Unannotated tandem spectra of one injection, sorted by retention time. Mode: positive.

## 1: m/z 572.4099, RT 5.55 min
Peak m/z|Rel. Int.
131.074|100
505.336|77
103.079|12
117.094|8
132.077|7
189.114|7
471.277|6
175.136|5

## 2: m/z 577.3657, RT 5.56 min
Peak m/z|Rel. Int.
505.335|100
506.339|27
507.339|5

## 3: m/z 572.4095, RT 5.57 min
Peak m/z|Rel. Int.
131.073|100
505.335|88
103.079|16
117.094|9
189.115|9
132.077|9
175.136|5
471.276|5

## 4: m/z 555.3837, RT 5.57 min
Peak m/z|Rel. Int.
131.073|100
455.314|67
103.080|20
456.316|19
277.091|9
553.252|7
132.077|6
85.032|6
333.212|6
473.313|4
121.104|4
166.091|4
454.303|4

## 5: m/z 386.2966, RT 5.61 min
Peak m/z|Rel. Int.
369.243|100
311.203|76
386.292|66
95.090|51
183.118|42
210.143|40
109.104|37
173.099|32
155.087|31
351.235|28
197.133|28
165.167|27
183.176|25
195.119|23
157.104|22
211.149|21
370.249|19
169.104|18
159.121|17
144.106|16
133.104|16
293.190|15

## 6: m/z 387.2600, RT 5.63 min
Peak m/z|Rel. Int.
311.202|100
369.245|97
210.143|57
183.119|53
173.098|46
155.089|39
109.104|39
95.089|36
351.234|35
211.150|35
355.264|32
157.106|26
145.105|25
147.120|22
197.134|22
171.119|22
159.120|21
119.090|21
370.243|21
183.178|21
209.134|20
133.104|20

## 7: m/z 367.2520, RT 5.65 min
Peak m/z|Rel. Int.
367.247|100
365.253|13
133.103|12
95.091|8
151.114|8
334.313|8
149.099|7
348.283|6
85.034|6
107.086|6
365.193|6
157.100|5
129.075|5
209.136|5
307.160|5
177.091|5

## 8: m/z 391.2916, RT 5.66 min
Peak m/z|Rel. Int.
355.264|100
215.181|88
327.268|53
147.120|45
161.136|39
213.166|38
159.120|35
145.105|34
201.166|31
133.104|30
309.259|30
121.104|29
107.089|29
119.089|28
337.253|25
95.089|24
199.151|24
373.277|21
157.106|21
216.187|21
356.266|20
187.149|17

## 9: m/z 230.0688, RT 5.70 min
Peak m/z|Rel. Int.
202.035|100
230.065|94
169.054|35
158.063|34
130.033|26
174.040|22
203.035|9
202.071|8
170.061|8
197.086|8
154.067|7
215.044|6
184.023|6
130.070|6
168.085|6
156.084|6
184.077|6
147.027|5
115.056|5

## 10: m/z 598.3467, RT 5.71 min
Peak m/z|Rel. Int.
162.058|100
208.062|68
190.052|52
146.063|31
457.257|21
180.105|18
355.264|12
163.061|10
462.267|9
337.253|8
209.066|7
191.055|7
458.260|7

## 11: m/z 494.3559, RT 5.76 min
Peak m/z|Rel. Int.
494.349|100
333.244|59
123.047|50
85.033|32
334.248|15
435.275|15
305.249|14
144.106|9
124.051|5
165.094|4
306.253|4
436.279|4
431.246|3
137.063|3
149.099|3
149.062|3
351.255|2
163.078|2

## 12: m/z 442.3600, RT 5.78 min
Peak m/z|Rel. Int.
442.354|100
85.033|57
144.105|12
95.090|5
109.105|4
121.105|4
149.098|3
263.239|3
86.036|3
135.120|3
83.089|3
147.120|3
97.105|3
123.120|3
81.074|3
365.271|2
133.105|2

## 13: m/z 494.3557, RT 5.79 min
Peak m/z|Rel. Int.
494.349|100
333.243|64
123.048|56
85.033|30
334.247|15
305.248|14
435.276|14
144.105|8
436.280|5
165.093|5
306.254|4
163.079|4
149.099|3
124.051|3

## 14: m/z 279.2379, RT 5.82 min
Peak m/z|Rel. Int.
95.089|100
225.135|82
81.075|67
109.104|66
147.119|48
107.089|44
93.073|42
135.120|40
177.089|39
91.059|38
121.104|37
105.074|36
119.089|34
235.001|33
145.105|29
123.120|29
184.099|28
271.123|27
131.089|27
133.103|27
159.120|27
161.135|23

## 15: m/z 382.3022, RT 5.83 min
Peak m/z|Rel. Int.
85.033|100
109.104|44
144.104|40
123.120|35
147.120|17
69.075|16
255.160|15
95.090|14
153.129|12
135.120|10
241.148|10
203.182|9
107.089|9
121.105|9
81.074|9
282.030|9
139.116|8
165.130|8
171.068|7
267.160|7
145.104|6
177.167|6

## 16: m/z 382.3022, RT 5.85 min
Peak m/z|Rel. Int.
85.033|100
144.105|35
109.104|31
123.120|31
151.079|24
95.090|17
69.076|15
255.161|11
147.119|9
119.089|9
81.074|9
267.160|8
203.182|8
241.145|8
97.106|8
133.104|8
139.116|7
121.105|7
107.089|7
124.123|7
145.105|7
253.145|6

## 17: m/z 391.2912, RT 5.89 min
Peak m/z|Rel. Int.
309.259|100
145.104|56
355.264|53
337.254|23
310.262|23
149.136|22
199.151|21
215.182|21
201.166|18
159.120|17
213.167|16
147.119|16
356.267|14
161.135|12
227.182|12
133.104|10
319.244|9
107.089|9
187.151|9
245.155|9
121.104|8
373.274|8

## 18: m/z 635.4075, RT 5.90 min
Peak m/z|Rel. Int.
635.398|100
563.377|17
564.381|6
565.382|1

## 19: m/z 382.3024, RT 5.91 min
Peak m/z|Rel. Int.
151.078|100
382.298|52
85.032|33
191.109|30
145.106|16
95.091|15
109.104|12
133.104|12
144.106|12
230.157|10
152.081|10
139.116|10
147.123|10
255.163|10
177.092|9
365.319|9
123.121|8
102.094|8
135.121|7
123.084|7
121.102|7
185.136|7

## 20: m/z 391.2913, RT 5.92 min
Peak m/z|Rel. Int.
309.259|100
145.104|63
355.264|54
199.151|26
215.181|24
149.135|24
310.262|24
337.253|23
147.120|19
201.166|18
213.165|18
159.119|17
356.268|13
133.104|13
161.136|13
227.181|12
121.105|11
107.089|10
105.074|9
245.155|9
109.104|9
185.135|8

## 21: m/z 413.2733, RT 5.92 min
Peak m/z|Rel. Int.
357.277|100
147.120|81
161.135|79
159.120|71
135.120|64
397.311|62
119.088|62
173.134|60
145.104|60
109.106|59
107.090|45
157.105|44
411.220|43
215.180|43
213.167|41
255.212|38
149.136|38
133.104|35
201.167|35
199.152|34
105.073|34
252.191|31

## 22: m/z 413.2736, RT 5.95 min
Peak m/z|Rel. Int.
411.251|100
397.310|39
367.217|31
135.120|27
159.119|26
147.119|25
149.135|22
335.190|21
145.104|21
253.196|21
107.088|20
357.284|20
378.338|20
187.149|20
252.191|19
121.104|18
105.074|17
95.091|17
109.104|17
213.165|17
395.294|15
175.153|15

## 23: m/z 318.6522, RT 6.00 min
Peak m/z|Rel. Int.
282.031|100
264.019|52
222.010|32
238.040|28
220.030|27
246.009|26
203.999|24
256.052|20
202.019|19
159.120|18
300.040|17
147.122|17
145.105|14
210.045|12
254.033|11
283.032|11
107.091|11
133.106|11
105.073|10
131.088|10
119.089|10
171.120|10

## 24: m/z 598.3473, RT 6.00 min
Peak m/z|Rel. Int.
208.062|100
162.058|99
355.264|77
190.052|60
146.063|35
356.266|23
209.066|14
163.061|10
191.055|7
337.253|5
245.157|4
462.268|4

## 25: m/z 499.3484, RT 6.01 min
Peak m/z|Rel. Int.
497.324|100
367.215|84
165.094|62
377.200|60
368.222|56
385.224|24
336.194|24
350.207|22
335.191|22
354.199|21
349.206|17
386.231|16
353.203|16
337.200|16
149.099|15
395.214|14
369.217|14
109.103|13
107.089|13
176.109|13
399.327|12
409.346|12

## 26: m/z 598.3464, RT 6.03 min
Peak m/z|Rel. Int.
162.058|100
208.062|92
355.264|84
190.052|72
146.063|70
356.268|25
209.065|10
163.061|8
191.057|8
147.066|6
337.253|6
245.156|6
462.266|5

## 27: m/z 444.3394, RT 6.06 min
Peak m/z|Rel. Int.
444.334|100
85.033|67
287.223|38
415.203|20
325.239|20
144.105|14
151.078|14
223.208|14
353.234|12
191.109|12
205.198|11
269.212|9
135.121|7
109.105|7
251.201|7
149.135|7
133.104|6
95.090|6
288.226|6
149.099|6
121.104|6
123.120|5

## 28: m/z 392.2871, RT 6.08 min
Peak m/z|Rel. Int.
85.032|100
392.282|29
309.260|22
145.104|20
333.206|18
183.068|18
144.105|16
105.073|16
133.104|14
355.264|14
147.120|13
119.088|11
95.090|11
215.183|10
149.136|9
91.059|9
93.075|8
86.036|8
203.183|8
213.167|8
231.176|8
133.069|7

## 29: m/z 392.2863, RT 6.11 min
Peak m/z|Rel. Int.
85.033|100
392.281|20
119.089|18
144.105|18
333.208|17
145.104|17
309.258|16
133.104|16
105.073|15
175.113|13
183.069|13
91.058|12
355.264|11
203.181|10
199.150|10
147.118|10
107.089|10
149.135|9
213.168|9
201.166|8
161.137|8
337.254|7

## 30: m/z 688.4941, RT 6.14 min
Peak m/z|Rel. Int.
131.073|100
621.418|34
103.079|15
189.115|13
117.095|11
247.156|8
175.135|7
132.078|6

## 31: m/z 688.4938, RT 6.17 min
Peak m/z|Rel. Int.
131.073|100
621.420|41
103.079|17
189.113|15
117.094|9
175.135|9
132.077|8
247.157|6
357.277|4

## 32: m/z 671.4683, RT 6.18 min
Peak m/z|Rel. Int.
131.073|100
103.079|26
357.279|23
117.094|12
175.134|8
189.113|6
281.005|6
132.078|6
547.227|5
358.282|5
669.483|4
669.409|4
277.213|4
390.237|4

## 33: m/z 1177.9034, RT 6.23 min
Peak m/z|Rel. Int.
357.280|100
358.283|25
375.291|19
785.593|14
786.597|8
376.294|5
339.270|5

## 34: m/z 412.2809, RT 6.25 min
Peak m/z|Rel. Int.
357.280|100
358.283|22
147.119|17
161.135|16
133.104|14
247.171|14
135.120|13
215.182|13
149.135|12
107.090|11
275.201|11
261.189|10
163.151|9
395.226|9
121.104|8
221.156|8
201.166|8
109.105|8
175.150|8
207.139|7
119.090|7
195.141|7

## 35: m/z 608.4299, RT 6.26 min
Peak m/z|Rel. Int.
357.280|100
449.259|41
358.283|29
431.248|18
447.242|15
467.269|15
450.261|10
468.272|6
432.251|5
359.288|5
339.270|4
413.238|4
412.272|4

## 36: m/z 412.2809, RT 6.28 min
Peak m/z|Rel. Int.
357.280|100
358.285|26
161.137|19
147.119|12
149.135|12
133.103|12
107.089|12
135.121|11
215.180|11
175.152|11
397.311|10
247.171|10
119.090|9
159.120|9
221.156|9
201.166|8
261.186|8
121.105|8
235.172|8
339.273|8
95.089|8
109.104|8

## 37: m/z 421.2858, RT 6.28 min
Peak m/z|Rel. Int.
149.098|100
357.280|22
189.131|19
159.120|15
147.120|15
121.104|15
149.133|11
201.128|11
135.120|10
145.106|10
95.088|10
358.280|10
150.102|9
175.150|9
201.172|9
161.137|9
411.203|9
177.165|8
383.332|8
109.105|8
151.080|8
199.148|8

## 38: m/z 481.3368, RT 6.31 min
Peak m/z|Rel. Int.
306.281|100
184.075|40
307.284|33
397.272|15
437.264|13
149.098|13
450.263|8
308.287|6
398.278|5
135.123|5
432.253|5
341.208|5
479.287|5
431.243|4

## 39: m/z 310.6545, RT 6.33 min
Peak m/z|Rel. Int.
266.035|100
248.025|69
238.041|35
220.031|27
240.056|26
222.045|22
230.014|19
202.019|19
204.036|16
186.025|14
145.104|13
284.044|12
123.047|12
184.011|11
119.089|11
267.037|11
239.182|10
159.121|9
147.120|9
133.104|8
107.090|8
199.152|7

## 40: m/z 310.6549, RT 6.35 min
Peak m/z|Rel. Int.
266.036|100
248.025|56
238.040|43
220.030|32
202.020|27
222.047|24
230.014|23
240.056|21
186.025|18
204.036|16
159.121|13
145.104|12
267.041|11
284.047|10
123.048|10
147.120|9
213.167|8
185.135|8
184.008|8
199.151|8
107.088|8
249.028|7

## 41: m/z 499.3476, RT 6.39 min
Peak m/z|Rel. Int.
497.311|100
497.805|38
461.291|21
333.243|10
461.796|8
496.312|6
479.314|5
462.297|5
480.319|4

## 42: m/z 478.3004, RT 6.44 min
Peak m/z|Rel. Int.
337.275|100
184.076|44
475.289|39
306.283|34
338.280|33
475.792|22
411.329|14
104.110|13
95.090|11
307.284|10
135.120|10
155.014|10
476.288|9
121.105|9
189.128|8
133.105|7
149.100|7
149.134|7
125.002|6
119.089|6
123.120|6
159.120|6

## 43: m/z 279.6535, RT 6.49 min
Peak m/z|Rel. Int.
184.076|100
104.111|49
180.960|26
125.003|23
136.935|22
112.995|22
154.945|20
198.970|18
162.950|18
216.981|18
131.005|17
172.954|16
86.100|13
149.015|13
210.970|12
228.980|9
118.923|9
139.035|8
190.964|7
185.078|5
192.960|5
163.018|5

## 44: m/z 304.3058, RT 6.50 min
Peak m/z|Rel. Int.
212.240|100
91.058|93
304.302|75
213.242|15
92.062|4

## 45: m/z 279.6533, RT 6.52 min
Peak m/z|Rel. Int.
184.076|100
104.110|51
180.960|27
136.934|27
125.003|25
112.994|25
154.944|24
198.971|24
216.981|21
131.004|21
86.100|16
162.949|15
172.955|14
139.034|12
118.924|11
228.980|11
190.965|11
149.015|11
192.959|8
240.102|7
95.088|7
210.969|6

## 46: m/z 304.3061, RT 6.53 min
Peak m/z|Rel. Int.
91.058|100
212.240|97
92.061|9
213.243|9
131.004|7
165.045|6
149.017|5

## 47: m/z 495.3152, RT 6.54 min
Peak m/z|Rel. Int.
495.309|100
222.129|28
184.077|14
188.146|10
411.253|8
165.094|7
223.133|7
327.191|7
335.214|6
179.073|5
493.294|5
123.120|4
284.240|3
130.070|3
333.245|3
280.150|3
131.075|3
355.193|3
189.145|2
93.075|2
337.206|2
104.113|2

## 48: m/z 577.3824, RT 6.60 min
Peak m/z|Rel. Int.
383.332|100
141.021|43
257.192|27
384.336|27
401.342|27
109.069|15
365.320|13
402.343|13
159.031|12
97.069|12
271.206|12
203.145|9
253.196|7
258.195|7
159.120|6
272.210|5
149.098|5
239.179|5
147.121|5
109.104|5
217.162|4
243.178|4

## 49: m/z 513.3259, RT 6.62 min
Peak m/z|Rel. Int.
511.305|100
131.073|17
103.080|7
510.282|6
184.072|6
493.290|5
511.796|5
496.344|4
327.191|4

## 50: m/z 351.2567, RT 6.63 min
Peak m/z|Rel. Int.
349.236|100
214.071|18
151.076|13
311.189|12
347.185|11
105.076|11
145.104|11
179.041|10
116.988|10
190.988|9
167.036|9
128.988|8
136.042|8

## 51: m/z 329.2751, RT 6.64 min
Peak m/z|Rel. Int.
95.090|100
109.104|93
121.105|67
81.075|65
135.120|58
123.120|43
161.135|43
261.221|43
147.119|39
279.234|35
93.073|34
133.105|31
107.088|31
131.089|31
155.110|27
149.135|26
119.089|26
79.058|25
137.135|22
67.060|22
243.211|22
159.118|20

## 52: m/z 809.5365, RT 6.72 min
Peak m/z|Rel. Int.
518.323|100
737.502|90
459.247|47
131.073|32
483.305|30
738.511|29
104.110|21
351.252|12
484.312|12
353.203|12

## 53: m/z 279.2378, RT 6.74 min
Peak m/z|Rel. Int.
95.089|100
81.075|55
109.105|28
67.060|22
235.003|21
123.122|19
135.121|17
184.076|14
131.090|13
86.101|12
79.060|11
107.089|11
121.106|11
119.090|10
93.075|10
104.110|9
173.134|9
105.075|8
154.946|8
133.105|8
149.136|7
216.983|7

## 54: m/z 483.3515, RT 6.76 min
Peak m/z|Rel. Int.
483.345|100
481.329|11
308.295|3
333.238|2
313.277|2
149.100|1
161.134|1
93.073|1
334.246|1
123.120|1
104.111|1
184.076|1
339.284|1
201.168|1
165.091|1
151.079|1
340.300|1
166.094|1
359.163|1
309.298|1

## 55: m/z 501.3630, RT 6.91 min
Peak m/z|Rel. Int.
501.356|100
499.377|25
498.363|3
443.249|2
104.112|1
413.207|1
281.139|1
184.077|1
131.073|1
445.265|1

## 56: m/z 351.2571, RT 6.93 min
Peak m/z|Rel. Int.
351.252|100
349.236|93
98.979|24
190.989|21
335.191|16
172.978|14
121.106|11
116.991|11
151.041|10
109.105|10
95.088|9
135.120|8
196.061|8
105.073|8
233.000|8
121.035|7
123.120|7
107.091|7
135.000|7
97.103|7
177.104|6
179.040|6

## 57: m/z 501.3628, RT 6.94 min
Peak m/z|Rel. Int.
501.355|100
499.375|24
498.330|4
443.251|2
445.269|1
449.258|1
419.236|1
125.100|1
131.075|1
361.185|1
415.314|1
350.748|1
413.232|1
103.042|1
431.238|1

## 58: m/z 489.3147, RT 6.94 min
Peak m/z|Rel. Int.
487.370|100
453.301|68
165.094|54
117.095|51
486.366|43
487.299|37
460.302|35
175.133|30
419.183|30
131.073|28
453.792|28
433.239|25
149.098|24
375.210|23
135.123|22
155.013|20
469.331|20
313.197|19
314.279|18
87.049|17
81.073|17
122.033|17

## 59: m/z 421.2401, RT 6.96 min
Peak m/z|Rel. Int.
321.145|100
146.985|62
419.185|47
221.057|34
351.188|26
369.193|16
355.215|16
165.092|15
337.207|15
173.138|14
95.089|13
203.051|11
151.077|10
161.138|9
147.120|9
159.117|9
131.089|8
133.104|8
157.106|7
123.045|7
199.155|7
335.187|7

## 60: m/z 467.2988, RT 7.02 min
Peak m/z|Rel. Int.
467.292|100
465.302|19
292.300|10
438.289|6
367.335|5
447.260|5
149.101|4
201.165|4
239.139|4
293.209|4
293.307|4
191.109|4
339.178|4

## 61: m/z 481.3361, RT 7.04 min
Peak m/z|Rel. Int.
165.093|100
104.110|60
317.247|50
184.076|43
224.094|33
187.040|27
205.124|21
191.109|19
425.340|16
125.003|16
149.100|16
318.248|14
231.139|13
86.101|12
175.150|11
135.120|10
292.154|10
315.229|10
479.312|10
81.074|10
161.135|10
203.110|10

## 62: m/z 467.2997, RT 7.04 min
Peak m/z|Rel. Int.
465.297|100
292.303|68
149.098|65
189.128|51
389.223|48
438.283|40
320.201|38
171.116|31
133.095|30
161.136|29

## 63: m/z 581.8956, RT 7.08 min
Peak m/z|Rel. Int.
548.354|100
131.074|78
548.859|54
549.358|19
117.094|16
103.080|15
367.335|14
355.263|9
230.118|9
456.337|8
181.085|8
201.101|8
385.346|8
189.116|7
317.182|7
175.137|6
259.139|5
241.202|5
579.387|5
132.078|5
141.021|5
549.856|5

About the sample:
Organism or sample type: Mus musculus
Instrument: impact
Infection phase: post
Treatment: Trypanosoma cruzi infection (CL+Luc)
Material: feces
Health: Chagas disease (infected)
Time: day 14 post-infection
Method: LC-MS C18 positive ESI, maXis Impact
Extract: 50% methanol
Latitude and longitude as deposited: 32.84 N, 117.26 W
